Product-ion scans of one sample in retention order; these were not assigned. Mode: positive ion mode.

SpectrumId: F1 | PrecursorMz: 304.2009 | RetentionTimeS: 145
  72.0157 [4]
  85.0014 [100]
  95.0594 [4]
  97.0754 [8]
  107.0609 [4]
  118.0262 [26]
  125.0732 [17]
  143.0941 [5]
  144.0797 [17]
  227.1129 [18]
  228.1438 [5]
  244.1405 [4]
  304.2000 [32]

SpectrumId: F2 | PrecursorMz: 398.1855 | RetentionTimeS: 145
  110.0469 [14]
  156.0563 [7]
  248.1142 [14]
  266.1248 [13]
  307.1545 [6]
  316.1560 [12]
  317.1499 [4]
  319.1536 [5]
  334.1666 [36]
  335.1638 [6]
  337.1669 [7]
  352.1780 [100]
  353.1814 [19]
  380.1725 [5]
  398.1872 [53]

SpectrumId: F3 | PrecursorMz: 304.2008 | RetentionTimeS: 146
  72.0152 [4]
  85.0012 [100]
  97.0757 [7]
  118.0259 [14]
  125.0731 [12]
  144.0797 [13]
  210.1317 [4]
  227.1115 [24]
  304.2012 [33]

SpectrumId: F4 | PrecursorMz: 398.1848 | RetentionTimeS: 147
  110.0465 [12]
  156.0572 [6]
  248.1132 [9]
  266.1257 [7]
  316.1543 [13]
  317.1417 [7]
  319.1542 [5]
  334.1662 [39]
  335.1671 [6]
  337.1675 [6]
  352.1781 [100]
  353.1806 [20]
  354.1876 [6]
  398.1851 [56]

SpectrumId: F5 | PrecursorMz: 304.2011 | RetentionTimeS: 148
  72.0156 [6]
  85.0013 [100]
  86.0048 [5]
  97.0751 [8]
  107.0608 [4]
  118.0262 [31]
  123.0570 [4]
  125.0726 [13]
  144.0800 [14]
  188.0535 [4]
  210.1319 [11]
  227.1120 [18]
  228.1433 [15]
  244.1394 [7]
  246.1557 [11]
  304.2003 [35]

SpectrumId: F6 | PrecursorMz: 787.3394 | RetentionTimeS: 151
  86.0328 [13]
  113.0467 [15]
  114.0306 [11]
  127.0157 [13]
  131.0589 [61]
  149.0710 [11]
  212.0757 [8]
  226.1037 [11]
  229.1025 [8]
  239.0882 [6]
  243.1308 [6]
  257.0997 [79]
  258.1026 [10]
  275.1117 [34]
  369.1693 [11]
  383.1371 [11]
  387.1805 [39]
  388.1816 [9]
  405.1912 [30]
  406.1922 [5]
  513.2165 [26]
  514.2192 [7]
  531.2275 [41]
  532.2312 [11]
  643.2942 [6]
  661.3047 [24]
  662.3080 [9]
  787.3387 [100]

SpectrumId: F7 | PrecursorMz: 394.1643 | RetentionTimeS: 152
  81.0065 [7]
  86.0324 [14]
  99.0186 [68]
  109.0032 [9]
  110.0485 [9]
  113.0467 [10]
  114.0313 [24]
  120.0579 [12]
  127.0161 [100]
  130.0272 [10]
  131.0590 [81]
  132.0433 [6]
  132.0627 [6]
  149.0720 [20]
  156.0568 [12]
  201.1058 [6]
  226.1039 [8]
  229.1047 [6]
  243.1286 [6]
  248.1145 [16]
  257.1000 [28]
  266.1253 [29]
  275.1139 [8]
  352.2159 [20]
  369.1708 [7]
  380.2082 [9]
  387.1802 [20]
  392.1716 [6]

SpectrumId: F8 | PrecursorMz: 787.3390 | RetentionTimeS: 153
  86.0330 [15]
  113.0473 [7]
  114.0309 [6]
  127.0161 [9]
  131.0587 [33]
  149.0703 [6]
  212.0752 [8]
  226.1023 [7]
  229.1027 [46]
  239.0875 [6]
  257.0993 [38]
  275.1113 [24]
  355.1395 [10]
  369.1692 [11]
  370.1559 [7]
  383.1377 [23]
  384.1382 [6]
  387.1805 [43]
  388.1814 [8]
  405.1912 [23]
  513.2158 [28]
  514.2195 [8]
  531.2263 [35]
  532.2283 [9]
  643.2944 [6]
  661.3014 [20]
  662.3076 [6]
  787.3375 [100]

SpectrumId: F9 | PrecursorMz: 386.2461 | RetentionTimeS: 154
  110.0460 [3]
  130.0293 [3]
  192.0701 [74]
  193.0736 [9]
  220.0677 [4]
  236.1499 [16]
  252.0944 [30]
  254.1614 [60]
  255.1632 [10]
  272.1728 [3]
  282.1573 [5]
  320.1853 [5]
  366.1887 [4]
  384.1978 [4]
  386.2460 [100]

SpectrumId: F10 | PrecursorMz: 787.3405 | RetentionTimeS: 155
  113.0485 [7]
  114.0295 [10]
  127.0150 [13]
  131.0593 [34]
  229.1026 [30]
  239.0884 [9]
  257.0989 [49]
  258.1031 [12]
  275.1111 [64]
  276.1170 [11]
  354.1550 [8]
  369.1700 [13]
  371.1607 [8]
  377.1379 [8]
  383.1390 [10]
  387.1790 [31]
  388.1813 [13]
  405.1887 [17]
  406.1934 [7]
  485.2228 [9]
  513.2168 [36]
  514.2249 [11]
  531.2276 [59]
  532.2285 [13]
  661.3030 [28]
  662.3099 [13]
  770.3264 [7]
  787.3384 [100]

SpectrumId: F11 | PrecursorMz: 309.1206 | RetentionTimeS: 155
  84.0165 [4]
  84.0528 [3]
  91.0263 [4]
  95.0337 [3]
  95.0619 [3]
  110.0464 [5]
  121.0790 [4]
  130.0278 [5]
  132.0590 [3]
  133.0804 [3]
  145.0832 [3]
  147.0598 [3]
  147.0919 [3]
  151.0902 [3]
  171.0983 [3]
  175.0677 [4]
  195.0458 [5]
  202.1065 [4]
  206.1000 [6]
  210.0827 [4]
  248.1170 [6]
  252.1850 [3]
  254.1607 [10]
  276.1837 [4]
  291.1078 [24]
  293.1245 [14]
  307.1023 [8]
  309.1192 [100]

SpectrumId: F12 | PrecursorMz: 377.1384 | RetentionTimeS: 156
  172.0682 [16]
  198.0495 [6]
  200.0649 [7]
  216.0611 [8]
  243.0733 [100]
  244.0766 [12]
  359.1260 [6]
  377.1378 [34]

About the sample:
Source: Cantharellus cascadensis
MS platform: impact HD
Study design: Wild mushroom fruiting bodies collected at a regional mushroom festival were profiled by untargeted LC-MS/MS to catalogue their metabolites. Samples are many different species with no treatment groups; blanks and QC runs are included.
Material: mushroom fruiting body tissue
Setting: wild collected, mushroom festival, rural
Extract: methanol
Title: Mount Pisgah Mushrooms 2019 Samples
